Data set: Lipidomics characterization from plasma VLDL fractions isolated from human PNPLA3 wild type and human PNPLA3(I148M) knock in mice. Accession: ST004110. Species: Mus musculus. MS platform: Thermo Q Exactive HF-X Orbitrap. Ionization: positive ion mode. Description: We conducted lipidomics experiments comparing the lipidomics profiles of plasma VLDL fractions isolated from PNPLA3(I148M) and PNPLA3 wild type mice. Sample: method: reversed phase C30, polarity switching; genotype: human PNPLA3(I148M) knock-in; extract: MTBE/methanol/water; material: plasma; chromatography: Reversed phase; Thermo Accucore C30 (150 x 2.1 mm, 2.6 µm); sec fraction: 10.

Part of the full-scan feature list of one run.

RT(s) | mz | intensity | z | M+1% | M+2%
1198 | 268.1761 | 2.2e5 | - | - | -
1198 | 875.7563 | 1.4e5 | - | - | -
1199 | 414.2698 | 1.8e5 | - | - | -
1199 | 243.1816 | 1.7e5 | - | - | -
1199 | 1071.9399 | 1.3e5 | - | - | -
1199 | 293.1724 | 1.3e5 | - | - | -
1199 | 672.5263 | 1.1e5 | - | - | -
1200 | 949.7269 | 2.8e5 | 1 | 69 | -
1200 | 227.1869 | 2.4e5 | - | - | -
1200 | 637.6250 | 1.6e5 | - | - | -
1200 | 618.6381 | 1.3e5 | - | - | -
1201 | 877.7847 | 2.5e5 | - | - | -
1201 | 287.1466 | 2.2e5 | - | - | -
1201 | 272.9697 | 1.9e5 | - | - | -
1201 | 309.2034 | 1.9e5 | - | - | -
1201 | 210.0851 | 1.9e5 | - | - | -
1201 | 945.8356 | 1.7e5 | - | - | -
1201 | 251.1254 | 1.6e5 | - | - | -
1201 | 286.2377 | 1.3e5 | - | - | -
1201 | 522.5080 | 1.1e5 | - | - | -
1202 | 204.1240 | 1.6e5 | - | - | -
1202 | 725.6888 | 1.5e5 | - | - | -
1202 | 638.6276 | 1.4e5 | - | - | -
1202 | 243.0195 | 1.1e5 | - | - | -
1202 | 419.3153 | 1.5e5 | - | - | -
1202 | 281.1723 | 1.5e5 | - | - | -
1203 | 216.1457 | 1.2e5 | - | - | -
1204 | 252.1811 | 1.7e5 | - | - | -
1204 | 302.2337 | 1.2e5 | - | - | -
1205 | 280.1760 | 2.3e5 | - | - | -
1205 | 313.1984 | 1.7e5 | - | - | -
1205 | 365.1924 | 1.5e5 | - | - | -
1205 | 212.1394 | 1.3e5 | - | - | -
1205 | 281.2336 | 1.1e5 | - | - | -
1205 | 230.1752 | 1.0e5 | - | - | -
1206 | 483.2721 | 1.7e5 | - | - | -
1206 | 257.1724 | 1.4e5 | - | - | -
1206 | 228.1457 | 1.3e5 | - | - | -
1207 | 272.1548 | 3.1e5 | - | - | -
1207 | 868.7400 | 2.5e5 | 1 | 57 | -
1207 | 918.7551 | 1.9e5 | - | - | -
1207 | 353.2297 | 1.4e5 | - | - | -
1207 | 432.2385 | 1.2e5 | - | - | -
1207 | 343.1539 | 1.1e5 | - | - | -
1208 | 297.1672 | 1.7e5 | - | - | -
1208 | 429.3189 | 1.5e5 | - | - | -
1208 | 224.1501 | 1.5e5 | - | - | -
1208 | 270.1424 | 1.3e5 | - | - | -
1208 | 265.1327 | 1.2e5 | - | - | -
1209 | 968.7713 | 2.7e5 | - | - | -
1209 | 689.6425 | 2.2e5 | - | - | -
1209 | 282.1175 | 1.9e5 | - | - | -
1209 | 323.1826 | 1.8e5 | - | - | -
1209 | 743.6779 | 1.6e5 | - | - | -
1209 | 241.0696 | 1.6e5 | - | - | -
1209 | 592.5864 | 1.4e5 | - | - | -
1209 | 499.4038 | 1.3e5 | - | - | -
1210 | 311.1447 | 2.2e5 | - | - | -
1210 | 787.6889 | 1.5e5 | - | - | -
1210 | 277.2021 | 1.3e5 | - | - | -
1210 | 248.1120 | 1.3e5 | - | - | -
1210 | 667.6628 | 1.3e5 | - | - | -
1210 | 240.1531 | 1.3e5 | - | - | -
1210 | 518.2602 | 1.2e5 | - | - | -
1210 | 409.3719 | 1.1e5 | - | - | -
1211 | 430.3642 | 1.8e5 | - | - | -
1211 | 496.3850 | 1.5e5 | - | - | -
1211 | 378.3210 | 1.4e5 | - | - | -
1212 | 922.7753 | 2.5e5 | - | - | -
1212 | 818.7237 | 2.3e5 | - | - | -
1212 | 925.7267 | 2.3e5 | - | - | -
1212 | 249.1555 | 2.0e5 | - | - | -
1212 | 266.1476 | 1.9e5 | - | - | -
1212 | 295.2128 | 1.9e5 | - | - | -
1212 | 261.1962 | 1.7e5 | - | - | -
1212 | 637.6250 | 1.6e5 | - | - | -
1213 | 877.7840 | 3.5e5 | 1 | 33 | -
1214 | 648.6303 | 1.4e5 | - | - | -
1214 | 475.3936 | 1.3e5 | - | - | -
1215 | 620.5982 | 2.6e5 | - | - | -
1215 | 792.7080 | 2.5e5 | - | - | -
1215 | 244.1405 | 1.9e5 | - | - | -
1215 | 444.3237 | 1.6e5 | - | - | -
1215 | 343.2459 | 1.6e5 | - | - | -
1215 | 311.2076 | 1.4e5 | - | - | -
1215 | 723.5206 | 1.3e5 | - | - | -
1215 | 217.1198 | 1.3e5 | - | - | -
1216 | 341.1570 | 2.0e5 | - | - | -
1216 | 385.2926 | 2.0e5 | - | - | -
1216 | 381.3407 | 1.6e5 | - | - | -
1216 | 453.3983 | 1.5e5 | - | - | -
1216 | 271.1765 | 1.3e5 | - | - | -
1216 | 251.1253 | 1.3e5 | - | - | -
1216 | 337.1603 | 1.3e5 | - | - | -
1217 | 207.1493 | 1.6e5 | - | - | -
1217 | 294.2278 | 1.2e5 | - | - | -
1217 | 885.6739 | 1.4e5 | - | - | -
1217 | 373.1832 | 1.3e5 | - | - | -
1217 | 331.2092 | 1.2e5 | - | - | -
1218 | 880.7188 | 2.8e5 | 1 | 83 | -
1218 | 814.7151 | 1.8e5 | - | - | -
1218 | 243.0194 | 1.5e5 | - | - | -
1218 | 970.7861 | 1.5e5 | - | - | -
1218 | 384.3473 | 1.5e5 | - | - | -
1218 | 279.1577 | 1.4e5 | - | - | -
1218 | 339.2139 | 1.4e5 | - | - | -
1218 | 787.6868 | 1.4e5 | - | - | -
1218 | 240.1899 | 1.2e5 | - | - | -
1218 | 281.1723 | 1.2e5 | - | - | -
1219 | 899.7102 | 2.3e5 | - | - | -
1219 | 266.1966 | 1.8e5 | - | - | -
1219 | 407.3347 | 1.4e5 | - | - | -
1219 | 245.1360 | 1.2e5 | - | - | -
1220 | 263.1865 | 1.4e5 | - | - | -
1220 | 311.1446 | 1.3e5 | - | - | -
1221 | 944.7707 | 3.3e5 | - | - | -
1221 | 301.1262 | 1.6e5 | - | - | -
1221 | 440.3140 | 1.4e5 | - | - | -
1221 | 230.2479 | 1.3e5 | - | - | -
1222 | 438.2275 | 1.6e5 | - | - | -
1222 | 261.2424 | 1.3e5 | - | - | -
1222 | 264.1811 | 1.3e5 | - | - | -
1223 | 967.8089 | 2.5e5 | 1 | 81 | -
1223 | 372.2803 | 1.8e5 | - | - | -
1223 | 466.3763 | 1.4e5 | - | - | -
1223 | 577.5682 | 1.4e5 | - | - | -
1223 | 706.5941 | 1.3e5 | - | - | -
1223 | 265.0035 | 1.3e5 | - | - | -
1224 | 845.7432 | 2.6e5 | - | - | -
1224 | 257.1360 | 1.8e5 | - | - | -
1224 | 229.1048 | 1.5e5 | - | - | -
1224 | 329.1570 | 1.4e5 | - | - | -
1224 | 222.1714 | 1.3e5 | - | - | -
1224 | 249.1707 | 2.3e5 | - | - | -
1224 | 209.1648 | 1.8e5 | - | - | -
1224 | 364.3054 | 1.6e5 | - | - | -
1224 | 392.2881 | 1.5e5 | - | - | -
1224 | 293.2086 | 1.5e5 | - | - | -
1225 | 717.6142 | 1.8e5 | - | - | -
1225 | 638.6276 | 1.5e5 | - | - | -
1225 | 295.0897 | 1.4e5 | - | - | -
1225 | 270.1560 | 1.3e5 | - | - | -
1225 | 275.1466 | 1.1e5 | - | - | -
1226 | 590.6070 | 2.1e5 | - | - | -
1226 | 323.1826 | 1.6e5 | - | - | -
1226 | 228.1456 | 1.5e5 | - | - | -
1226 | 335.2190 | 1.5e5 | - | - | -
1226 | 211.0966 | 1.3e5 | - | - | -
1226 | 201.1235 | 1.2e5 | - | - | -
1227 | 222.1348 | 1.4e5 | - | - | -
1228 | 668.6176 | 1.5e5 | - | - | -
1228 | 453.3982 | 1.4e5 | - | - | -
1228 | 343.2457 | 1.3e5 | - | - | -
1229 | 931.9170 | 1.8e5 | - | - | -
1229 | 1017.8241 | 1.7e5 | - | - | -
1229 | 302.2337 | 1.6e5 | - | - | -
1229 | 378.3215 | 1.6e5 | - | - | -
1229 | 341.2297 | 1.2e5 | - | - | -
1229 | 224.1500 | 1.1e5 | - | - | -
1230 | 875.7106 | 3.6e5 | 1 | 58 | -
1230 | 356.2853 | 2.0e5 | - | - | -
1230 | 340.3323 | 1.9e5 | - | - | -
1230 | 272.1856 | 1.7e5 | - | - | -
1230 | 265.1266 | 1.6e5 | - | - | -
1230 | 953.8965 | 1.5e5 | - | - | -
1230 | 293.1969 | 1.2e5 | - | - | -
1230 | 286.2376 | 1.1e5 | - | - | -
1231 | 374.3028 | 3.8e5 | - | - | -
1231 | 951.8864 | 2.0e5 | - | - | -
1231 | 252.1811 | 1.5e5 | - | - | -
1231 | 210.1795 | 1.5e5 | - | - | -
1231 | 240.1081 | 1.6e5 | - | - | -
1231 | 592.5860 | 1.6e5 | - | - | -
1231 | 341.1116 | 1.5e5 | - | - | -
1231 | 254.1610 | 1.4e5 | - | - | -
1231 | 577.5683 | 1.3e5 | - | - | -
1231 | 304.1212 | 1.3e5 | - | - | -
1231 | 214.0499 | 1.3e5 | - | - | -
1231 | 241.0696 | 1.2e5 | - | - | -
1232 | 535.5026 | 1.7e5 | - | - | -
1233 | 437.1935 | 2.2e5 | - | - | -
1233 | 232.1545 | 2.2e5 | - | - | -
1233 | 210.1602 | 2.0e5 | - | - | -
1233 | 735.6381 | 1.5e5 | - | - | -
1233 | 745.7552 | 1.3e5 | - | - | -
1234 | 255.0750 | 2.4e5 | - | - | -
1234 | 761.6725 | 2.1e5 | - | - | -
1234 | 858.7558 | 2.0e5 | - | - | -
1234 | 210.0985 | 1.6e5 | - | - | -
1234 | 765.7196 | 1.2e5 | - | - | -
1235 | 859.7607 | 2.9e5 | - | - | -
1235 | 279.1440 | 1.5e5 | - | - | -
1235 | 331.2092 | 1.3e5 | - | - | -
1236 | 311.1445 | 1.6e5 | - | - | -
1236 | 801.4947 | 1.5e5 | - | - | -
1236 | 216.1458 | 1.1e5 | - | - | -
1238 | 618.6383 | 1.6e5 | - | - | -
1238 | 252.1449 | 1.5e5 | - | - | -
1238 | 212.1394 | 1.3e5 | - | - | -
1238 | 228.1455 | 1.3e5 | - | - | -
1238 | 257.1143 | 1.2e5 | - | - | -
1238 | 339.2140 | 1.1e5 | - | - | -
1238 | 335.9782 | 1.5e5 | - | - | -
1238 | 644.4951 | 1.2e5 | - | - | -
1239 | 927.7420 | 3.5e5 | 1 | 74 | -
1239 | 257.1723 | 1.5e5 | - | - | -
1239 | 204.1240 | 1.5e5 | - | - | -
1239 | 264.1812 | 1.3e5 | - | - | -
1239 | 357.1519 | 1.2e5 | - | - | -
1240 | 283.2244 | 3.1e5 | - | - | -
1240 | 794.7233 | 1.9e5 | - | - | -
1240 | 408.3323 | 1.8e5 | - | - | -
1240 | 668.6175 | 1.5e5 | - | - | -
1241 | 221.1012 | 1.9e5 | - | - | -
1241 | 261.2425 | 1.7e5 | - | - | -
1241 | 360.3237 | 1.6e5 | - | - | -
1241 | 313.1980 | 1.5e5 | - | - | -
1241 | 686.6570 | 1.4e5 | - | - | -
1242 | 967.8092 | 2.9e5 | - | - | -
1242 | 365.1923 | 1.7e5 | - | - | -
1242 | 258.1561 | 1.3e5 | - | - | -
1243 | 325.2598 | 1.6e5 | - | - | -
1243 | 615.4878 | 1.3e5 | - | - | -
1243 | 337.1603 | 1.2e5 | - | - | -
1244 | 559.5567 | 2.1e5 | - | - | -
1244 | 740.5775 | 1.9e5 | - | - | -
1244 | 225.2074 | 1.2e5 | - | - | -
1245 | 455.3775 | 2.7e5 | - | - | -
1245 | 713.6564 | 2.0e5 | - | - | -
1245 | 216.1595 | 1.4e5 | - | - | -
1245 | 440.3850 | 1.2e5 | - | - | -
1245 | 917.7927 | 3.2e5 | 1 | 67 | -
1245 | 661.6624 | 3.2e5 | 1 | 63 | -
1245 | 222.1348 | 1.8e5 | - | - | -
1245 | 477.4783 | 1.7e5 | - | - | -
1245 | 475.3936 | 1.5e5 | - | - | -
1245 | 420.3319 | 1.5e5 | - | - | -
1245 | 254.1610 | 1.3e5 | - | - | -
1245 | 218.1082 | 1.2e5 | - | - | -
1246 | 344.1762 | 3.7e5 | - | - | -
1246 | 213.1711 | 1.9e5 | - | - | -
1246 | 644.4948 | 1.8e5 | - | - | -
1247 | 267.2180 | 2.9e5 | - | - | -
1247 | 785.6883 | 2.2e5 | - | - | -
1247 | 255.2179 | 2.0e5 | - | - | -
1247 | 261.1962 | 1.4e5 | - | - | -
1247 | 440.3139 | 1.3e5 | - | - | -
1247 | 577.5684 | 1.1e5 | - | - | -
1248 | 787.6868 | 2.0e5 | - | - | -
1248 | 381.1495 | 1.9e5 | - | - | -
1248 | 628.4995 | 1.5e5 | - | - | -
1248 | 351.2139 | 1.5e5 | - | - | -
1248 | 279.1578 | 1.4e5 | - | - | -
1248 | 252.1449 | 1.3e5 | - | - | -
1248 | 701.5827 | 1.1e5 | - | - | -
1249 | 919.7154 | 2.1e5 | - | - | -
1249 | 452.3581 | 2.0e5 | - | - | -
1249 | 637.6248 | 1.9e5 | - | - | -
1249 | 438.2276 | 1.7e5 | - | - | -
1249 | 690.6961 | 1.6e5 | - | - | -
1249 | 335.2190 | 1.5e5 | - | - | -
1249 | 295.0899 | 1.4e5 | - | - | -
1249 | 224.6920 | 1.1e5 | - | - | -
1250 | 1071.9397 | 1.5e5 | - | - | -
1251 | 719.6499 | 2.3e5 | - | - | -
1251 | 218.4388 | 1.5e5 | - | - | -
1251 | 288.1301 | 1.3e5 | - | - | -
1252 | 893.6998 | 3.2e5 | 1 | 66 | -
1252 | 244.1656 | 2.7e5 | - | - | -
1252 | 263.1491 | 2.4e5 | - | - | -
1252 | 218.1878 | 2.2e5 | - | - | -
1252 | 633.6305 | 1.9e5 | - | - | -
1252 | 372.2803 | 1.9e5 | - | - | -
1252 | 740.7014 | 1.8e5 | - | - | -
1252 | 378.3210 | 1.7e5 | - | - | -
1252 | 270.1559 | 1.3e5 | - | - | -
1252 | 393.2977 | 1.2e5 | - | - | -
1252 | 313.9962 | 2.3e5 | - | - | -
1252 | 265.1326 | 2.1e5 | - | - | -
1252 | 293.2699 | 2.0e5 | - | - | -
1252 | 217.1198 | 1.6e5 | - | - | -
1253 | 739.5726 | 3.4e5 | - | - | -
1253 | 207.0853 | 2.8e5 | - | - | -
1253 | 248.1242 | 2.0e5 | - | - | -
1253 | 283.1873 | 1.7e5 | - | - | -
1253 | 466.3761 | 1.6e5 | - | - | -
1253 | 224.1499 | 1.5e5 | - | - | -
1253 | 258.1563 | 1.4e5 | - | - | -
1254 | 759.6736 | 2.5e5 | - | - | -
1254 | 278.1601 | 1.8e5 | - | - | -
1254 | 542.4268 | 1.7e5 | - | - | -
1254 | 210.0851 | 1.6e5 | - | - | -
1254 | 453.3982 | 1.6e5 | - | - | -
1254 | 229.1048 | 1.5e5 | - | - | -
1254 | 496.3847 | 1.3e5 | - | - | -
1255 | 551.2410 | 2.9e5 | - | - | -
1255 | 409.1983 | 2.1e5 | - | - | -
1255 | 337.2344 | 1.9e5 | - | - | -
1255 | 291.2537 | 1.7e5 | - | - | -
1255 | 587.5878 | 1.6e5 | - | - | -
1255 | 329.1570 | 1.5e5 | - | - | -
1255 | 771.6686 | 1.5e5 | - | - | -
1255 | 279.1439 | 1.5e5 | - | - | -
1255 | 331.2091 | 1.4e5 | - | - | -
1256 | 808.7395 | 2.0e5 | - | - | -
1256 | 228.1455 | 1.7e5 | - | - | -
1256 | 740.5783 | 1.5e5 | - | - | -
1256 | 364.3053 | 1.3e5 | - | - | -
1256 | 301.1260 | 1.3e5 | - | - | -
1257 | 266.1728 | 2.7e5 | - | - | -
1257 | 726.6114 | 2.5e5 | - | - | -
1257 | 390.2980 | 2.2e5 | - | - | -
1257 | 787.6871 | 1.8e5 | - | - | -
1257 | 277.2021 | 1.6e5 | - | - | -
1257 | 321.2643 | 1.6e5 | - | - | -
1257 | 204.1239 | 1.5e5 | - | - | -
1257 | 648.6297 | 1.5e5 | - | - | -
1257 | 272.1855 | 1.3e5 | - | - | -
1257 | 295.1513 | 1.2e5 | - | - | -
1258 | 231.1201 | 2.3e5 | - | - | -
1258 | 313.1167 | 2.2e5 | - | - | -
1258 | 213.1710 | 1.8e5 | - | - | -
1258 | 255.1450 | 1.8e5 | - | - | -
1258 | 409.3719 | 1.5e5 | - | - | -
1259 | 240.1082 | 1.6e5 | - | - | -
1259 | 215.1755 | 1.6e5 | - | - | -
1259 | 735.6379 | 1.5e5 | - | - | -
1259 | 211.1441 | 1.4e5 | - | - | -
1259 | 974.8187 | 3.5e5 | 1 | 79 | -
1259 | 901.7267 | 2.7e5 | - | - | -
1259 | 265.2022 | 2.1e5 | - | - | -
1259 | 327.1777 | 1.9e5 | - | - | -
1259 | 325.1982 | 1.5e5 | - | - | -
1259 | 689.6426 | 1.3e5 | - | - | -
1259 | 593.5686 | 1.1e5 | - | - | -
1260 | 419.3153 | 1.7e5 | - | - | -
1260 | 279.1575 | 1.5e5 | - | - | -
1260 | 313.1981 | 1.5e5 | - | - | -
1260 | 354.2852 | 1.3e5 | - | - | -
1261 | 280.1759 | 2.0e5 | - | - | -
1262 | 219.1449 | 2.6e5 | - | - | -
1262 | 444.3238 | 2.0e5 | - | - | -
1262 | 406.2931 | 1.8e5 | - | - | -
1262 | 365.1923 | 1.4e5 | - | - | -
1262 | 329.0051 | 1.4e5 | - | - | -
1263 | 406.3111 | 2.1e5 | - | - | -
1263 | 751.6331 | 2.0e5 | - | - | -
1263 | 875.7565 | 1.8e5 | - | - | -
1263 | 385.2926 | 1.8e5 | - | - | -
1263 | 209.1648 | 1.7e5 | - | - | -
1263 | 248.1869 | 1.7e5 | - | - | -
1263 | 297.1671 | 1.6e5 | - | - | -
1263 | 313.9962 | 1.6e5 | - | - | -
1263 | 859.7618 | 1.5e5 | - | - | -
1263 | 791.6901 | 1.5e5 | - | - | -
1263 | 286.2376 | 1.4e5 | - | - | -
1263 | 337.1611 | 1.4e5 | - | - | -
1263 | 1071.9403 | 1.4e5 | - | - | -
1263 | 466.3769 | 1.4e5 | - | - | -
1264 | 483.2719 | 1.7e5 | - | - | -
1264 | 241.0695 | 1.4e5 | - | - | -
1265 | 294.9388 | 2.2e5 | - | - | -
1265 | 717.6142 | 1.7e5 | - | - | -
1265 | 293.2086 | 1.6e5 | - | - | -
1265 | 327.0081 | 1.5e5 | - | - | -
1265 | 577.5685 | 1.3e5 | - | - | -
1266 | 929.7551 | 2.9e5 | - | - | -
1266 | 969.8254 | 2.2e5 | - | - | -
1266 | 335.9781 | 1.6e5 | - | - | -
1266 | 904.7459 | 3.1e5 | - | - | -
1266 | 270.1425 | 1.6e5 | - | - | -
1266 | 222.1347 | 1.5e5 | - | - | -
1267 | 279.1815 | 2.3e5 | - | - | -
1267 | 281.1596 | 2.0e5 | - | - | -
1267 | 430.3639 | 1.4e5 | - | - | -
1269 | 717.7241 | 3.9e5 | - | - | -
1269 | 752.5213 | 3.7e5 | - | - | -
1269 | 344.2279 | 3.4e5 | - | - | -
1269 | 288.2532 | 2.7e5 | - | - | -
1269 | 235.1302 | 2.6e5 | - | - | -
1269 | 668.6170 | 2.5e5 | - | - | -
1269 | 295.2491 | 2.4e5 | - | - | -
1269 | 204.1595 | 2.2e5 | - | - | -
1269 | 325.2597 | 1.9e5 | - | - | -
1270 | 283.2128 | 3.8e5 | - | - | -
1270 | 925.8611 | 3.8e5 | - | - | -
1270 | 719.6501 | 3.4e5 | - | - | -
1270 | 673.6963 | 3.3e5 | - | - | -
1270 | 246.1204 | 3.0e5 | - | - | -
1270 | 351.3297 | 2.8e5 | - | - | -
1270 | 477.4784 | 2.5e5 | - | - | -
1270 | 323.1452 | 2.4e5 | - | - | -
1270 | 320.2559 | 2.2e5 | - | - | -
1270 | 210.1601 | 2.0e5 | - | - | -
1270 | 667.6624 | 1.8e5 | - | - | -
1271 | 213.0983 | 3.6e5 | - | - | -
1271 | 364.3421 | 3.5e5 | - | - | -
1271 | 409.2548 | 3.4e5 | - | - | -
1271 | 830.2549 | 3.3e5 | - | - | -
1271 | 748.5240 | 3.0e5 | - | - | -
